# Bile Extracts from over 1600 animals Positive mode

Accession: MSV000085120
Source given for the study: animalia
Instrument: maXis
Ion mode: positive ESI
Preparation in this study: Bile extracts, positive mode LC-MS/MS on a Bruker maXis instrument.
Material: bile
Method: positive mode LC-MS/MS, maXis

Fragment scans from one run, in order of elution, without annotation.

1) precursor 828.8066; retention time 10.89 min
158.963 190
162.054 41
176.059 52
198.946 35
200.954 44
214.013 44
216.096 36
216.860 37
216.915 259
218.079 55
218.917 87
226.949 999
244.060 34
264.272 37
269.964 32
270.972 33
286.919 34
286.960 39
287.962 56
294.931 65
336.937 55
340.034 36
352.892 218
354.856 57
354.887 49
362.921 82
418.968 51
420.854 57
420.902 57
422.891 66
430.906 77
501.203 33
558.860 39

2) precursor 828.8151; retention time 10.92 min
108.080 46
135.003 90
158.969 117
175.012 69
176.054 62
200.956 67
216.922 383
218.917 177
226.897 64
226.949 999
259.021 58
270.973 54
294.937 138
352.897 288
354.060 54
354.901 65
356.067 51
362.919 128
404.045 45
420.881 131
422.881 76
430.871 46
430.913 72
488.877 78

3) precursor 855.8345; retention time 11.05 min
135.005 102
146.984 54
148.943 65
159.964 54
162.051 54
175.027 62
176.066 105
200.950 125
201.057 55
209.215 56
213.014 56
216.920 80
226.948 999
243.942 95
244.971 80
270.982 95
294.858 58
311.009 54
312.040 116
320.955 62
326.933 54
352.864 73
352.899 53
362.920 102
378.885 84
381.183 67
430.914 54
447.890 121
498.889 70
557.223 56
602.276 56
607.896 54
853.572 89

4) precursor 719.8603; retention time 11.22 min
107.963 58
135.002 67
156.987 47
158.965 219
175.031 122
176.067 96
200.955 54
216.916 51
226.949 999
230.989 42
243.939 165
244.976 61
254.962 48
294.945 63
309.982 49
312.043 160
362.933 52
379.102 57
379.924 52
420.881 60
447.874 44
451.013 47

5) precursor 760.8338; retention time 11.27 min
135.002 71
158.940 58
158.965 174
159.964 105
162.046 66
172.030 54
175.030 61
176.065 65
184.077 124
200.957 152
216.919 441
218.918 211
219.007 56
226.951 999
254.968 68
270.978 73
294.900 55
294.934 65
299.028 52
352.889 275
357.019 53
362.925 87
420.881 136
430.932 66
473.923 60
498.974 55
516.005 55

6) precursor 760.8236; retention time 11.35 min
104.096 45
135.005 75
158.960 211
160.037 44
161.007 43
176.068 45
184.076 90
200.950 107
203.946 45
216.922 392
218.922 127
226.864 68
226.948 999
228.953 54
252.962 51
256.951 48
270.974 112
282.977 44
294.944 56
352.892 102
353.038 54
362.917 82
420.892 47
422.882 53
758.494 47

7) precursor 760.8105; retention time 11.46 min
135.004 157
158.959 287
200.918 72
200.947 119
216.920 293
218.919 239
226.951 999
270.968 85
283.037 52
284.899 46
284.962 55
286.968 57
294.938 109
310.993 79
312.016 63
352.895 139
354.879 46
354.916 51
362.878 50
362.920 59
363.927 45
369.164 52
420.855 45
420.907 57
422.952 53
430.915 46
697.510 53

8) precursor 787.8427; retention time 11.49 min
158.963 177
176.057 63
184.064 85
200.950 121
226.949 999
243.936 176
260.936 54
270.972 60
294.922 71
309.970 60
311.012 78
311.953 82
312.000 97
312.046 191
315.005 70
346.161 49
362.919 166
379.983 63
382.973 49
399.942 51
430.912 93
447.914 102
448.017 60

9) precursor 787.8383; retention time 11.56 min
107.969 58
135.001 85
158.963 329
175.036 130
175.949 54
176.037 57
176.067 188
226.950 999
243.936 120
244.949 84
244.979 142
270.969 110
311.014 60
311.927 90
312.033 84
314.991 54
315.800 55
329.236 59
336.928 81
362.934 57
379.851 57
379.920 94
430.920 85
447.908 73
448.022 75
514.135 58
562.877 57

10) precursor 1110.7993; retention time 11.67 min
158.959 53
174.012 49
226.889 44
226.950 999
270.970 42
271.983 47
294.932 256
312.032 50
362.921 488
363.933 60
364.040 43
367.252 44
430.911 962
431.916 94
432.916 54
495.180 55
498.837 47
498.904 400
566.891 363
570.002 42
634.879 233
643.191 45
702.831 98
702.871 156
768.928 63
770.858 101
974.826 53

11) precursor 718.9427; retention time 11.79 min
107.971 66
135.004 82
158.962 256
175.953 183
176.023 60
176.067 111
189.044 54
200.945 114
226.892 53
226.951 999
243.023 60
243.944 361
244.977 132
294.940 98
308.953 66
311.023 60
312.044 182
315.010 63
317.010 56
327.017 51
336.939 76
337.000 54
379.389 64
379.906 51
380.945 54
430.915 63

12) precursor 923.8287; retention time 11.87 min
135.002 37
158.943 60
158.967 128
176.058 78
190.021 37
200.933 55
226.950 999
227.954 36
243.937 117
270.976 113
294.935 69
295.037 49
302.985 56
310.985 42
311.013 96
312.040 122
312.969 38
313.019 50
315.020 44
343.215 37
362.913 162
379.909 192
430.912 112
447.892 152
498.870 50
498.897 59
513.841 37
515.852 38
515.899 41
521.038 38
584.013 45

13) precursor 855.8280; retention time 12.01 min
132.973 40
135.003 59
137.028 46
146.981 46
158.965 162
175.957 42
176.060 41
226.952 999
227.952 82
243.941 241
256.956 39
270.977 40
294.944 72
301.119 37
310.991 56
311.015 69
311.929 47
312.043 166
313.006 55
313.035 44
315.004 68
331.146 38
362.930 123
379.006 54
379.914 160
430.906 44
447.897 92
447.980 38
448.020 61
514.880 41
584.009 39
634.882 43
643.563 37

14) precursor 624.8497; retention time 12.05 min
135.002 98
148.990 40
158.964 256
200.957 96
215.983 82
216.918 390
217.925 66
218.916 49
226.953 459
227.953 74
246.915 46
270.980 41
283.271 56
284.985 40
294.937 41
322.960 41
351.962 43
393.964 45
413.982 46
455.984 75
475.956 47
476.996 44
477.989 103
539.934 60
540.002 258
541.029 43
558.014 58
621.953 153
622.029 999
623.031 212

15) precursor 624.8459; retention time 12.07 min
134.999 44
158.916 29
158.963 342
200.954 64
216.920 486
218.922 96
220.177 30
226.951 806
243.957 30
253.939 31
270.991 29
282.969 38
283.016 54
286.991 35
294.948 33
311.300 43
331.941 52
332.922 36
336.000 45
352.900 59
359.098 34
371.180 47
373.968 29
393.949 49
413.974 60
415.976 31
455.995 34
476.001 38
477.934 29
539.981 65
540.013 94
558.023 53
622.027 999
622.869 32
622.973 31
623.026 194

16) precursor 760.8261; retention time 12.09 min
158.962 288
184.070 187
200.950 74
208.097 22
208.898 43
216.923 603
218.920 141
226.951 999
227.956 38
243.942 30
244.972 26
270.932 24
270.970 34
279.899 23
280.955 32
285.931 22
294.933 68
306.004 23
336.922 27
352.900 128
354.896 71
362.924 71
373.225 27
420.865 92
422.854 27
422.883 59
488.851 27
490.320 22
556.863 22

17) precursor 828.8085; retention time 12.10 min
135.004 29
158.965 87
162.989 28
166.061 23
200.945 90
216.920 388
216.960 25
217.086 25
217.920 26
218.909 79
226.861 23
226.887 37
226.950 999
228.956 27
243.929 55
270.977 65
284.914 28
286.964 28
287.959 24
294.930 113
322.956 32
327.049 26
336.922 36
344.868 33
352.896 247
353.915 30
354.897 78
362.870 33
362.926 165
420.889 133
422.894 53
430.908 93
439.152 23
556.858 41
684.786 24
782.705 23

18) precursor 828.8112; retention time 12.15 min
134.980 39
135.007 76
158.966 129
184.071 58
200.949 119
208.888 38
216.889 87
216.922 544
218.922 114
226.893 53
226.949 999
243.938 69
270.977 61
284.902 75
291.902 35
294.936 35
324.688 37
336.930 81
352.866 74
352.894 124
353.911 47
354.892 47
362.920 61
404.916 59
412.866 39
418.822 35
420.852 50
420.882 176
421.854 45
421.916 40
422.896 57
430.897 45
480.851 34
488.867 37
498.921 45
501.075 35

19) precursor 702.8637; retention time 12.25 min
158.963 178
226.950 999
227.953 38
294.931 36
362.925 114
430.911 53

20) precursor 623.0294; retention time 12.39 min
125.993 69
168.002 60
204.976 72
212.913 37
267.941 35
269.934 36
287.943 49
288.945 39
289.946 96
290.930 82
291.936 48
309.952 39
329.958 32
331.947 94
351.959 89
352.947 52
353.957 56
373.960 41
393.974 211
411.976 52
413.971 124
415.976 187
416.949 36
455.987 195
457.979 62
475.996 245
477.985 422
478.962 38
494.003 62
540.008 999
541.010 100
542.007 38
558.012 318
559.013 47
623.032 847

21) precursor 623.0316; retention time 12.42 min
212.917 45
245.934 48
247.932 46
269.938 57
287.937 54
289.945 107
290.922 41
291.940 56
292.932 44
309.951 38
311.951 43
329.952 70
331.953 166
351.961 126
352.947 41
353.956 60
373.963 76
391.964 44
393.911 43
393.968 242
395.968 53
411.983 37
413.977 220
414.958 39
415.972 173
416.963 47
455.989 234
457.985 95
475.994 314
477.990 496
478.980 89
540.004 999
541.010 108
557.926 40
558.020 384
623.033 938

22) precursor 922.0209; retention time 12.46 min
127.984 39
158.965 35
280.900 30
301.151 110
335.255 46
739.614 37
750.558 30
789.957 39
922.017 999

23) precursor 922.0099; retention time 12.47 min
297.244 45
301.099 48
301.142 112
302.148 69
304.867 42
314.844 45
789.947 42
790.006 62
886.932 53
907.931 38
922.014 999

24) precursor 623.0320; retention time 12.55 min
125.991 49
245.936 40
269.941 80
274.937 38
287.948 48
289.943 83
290.928 49
292.927 44
309.954 52
311.945 51
329.959 58
331.954 179
333.949 61
349.960 45
351.958 103
352.940 44
353.957 67
371.965 40
373.962 74
391.977 40
393.970 275
395.971 40
411.987 49
413.974 169
415.973 160
455.988 210
457.982 84
475.990 249
477.989 428
478.994 44
539.880 50
540.006 999
541.005 108
558.018 331
559.021 41
623.031 873

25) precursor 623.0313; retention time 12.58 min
269.935 38
287.945 37
289.942 41
290.930 33
331.954 100
333.948 34
349.963 32
351.958 76
353.952 46
393.969 193
413.973 133
415.973 152
416.961 40
455.987 152
457.982 72
475.993 258
477.988 364
478.985 57
540.007 999
541.005 96
558.016 302
559.009 35
623.033 944

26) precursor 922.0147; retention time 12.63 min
98.089 14
197.889 14
250.913 13
282.887 18
301.112 28
301.142 91
302.152 20
419.979 13
523.758 13
622.015 18
677.951 23
677.992 26
740.000 14
789.988 35
922.014 999

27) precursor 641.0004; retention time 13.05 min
211.138 237
567.759 244
602.021 999
623.005 324

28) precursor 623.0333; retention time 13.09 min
125.991 54
247.931 40
269.935 56
287.948 47
289.938 54
290.925 48
291.937 54
311.947 34
329.957 46
331.952 111
333.951 38
351.957 89
352.948 37
353.961 49
373.962 55
393.968 228
395.963 48
413.976 147
415.970 171
455.988 205
457.984 78
475.993 234
476.991 32
477.990 411
478.988 61
540.006 999
541.010 127
558.016 347
559.021 42
623.030 870

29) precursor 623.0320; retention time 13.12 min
269.937 46
287.945 50
289.944 80
290.927 52
291.935 44
329.958 43
331.953 150
333.947 49
351.960 99
353.956 54
354.943 41
373.966 42
393.969 219
395.965 42
413.977 152
415.972 156
416.959 52
455.988 207
457.984 60
475.994 223
477.988 442
478.969 47
478.991 43
540.006 993
541.009 104
558.017 378
559.021 46
623.032 999

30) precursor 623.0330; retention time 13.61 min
125.991 40
204.975 34
245.939 34
269.940 46
287.950 64
289.945 79
290.926 55
291.937 42
309.952 37
329.959 53
331.952 142
333.951 45
349.962 39
351.958 101
352.945 37
353.956 50
373.963 46
391.975 35
393.971 259
395.967 53
413.977 167
415.973 144
455.986 213
457.982 67
475.993 236
477.988 422
478.988 62
540.006 999
541.009 122
558.018 382
559.017 36
623.032 957

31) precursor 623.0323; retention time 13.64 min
125.991 39
245.936 36
269.938 55
287.947 41
289.944 88
290.929 42
291.935 45
309.953 35
311.946 42
329.957 54
331.954 136
333.947 33
351.959 99
353.955 56
373.967 50
393.970 249
395.968 51
413.977 153
415.970 139
416.958 35
455.988 214
457.984 51
475.993 233
477.990 429
478.990 48
540.007 999
541.010 139
558.016 329
559.017 39
623.032 911

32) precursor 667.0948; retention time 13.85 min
249.082 40
268.933 41
292.908 46
371.942 37
415.974 54
477.973 46
495.890 39
540.013 188
541.017 48
557.941 40
557.986 42
621.895 42
622.028 999
623.021 168
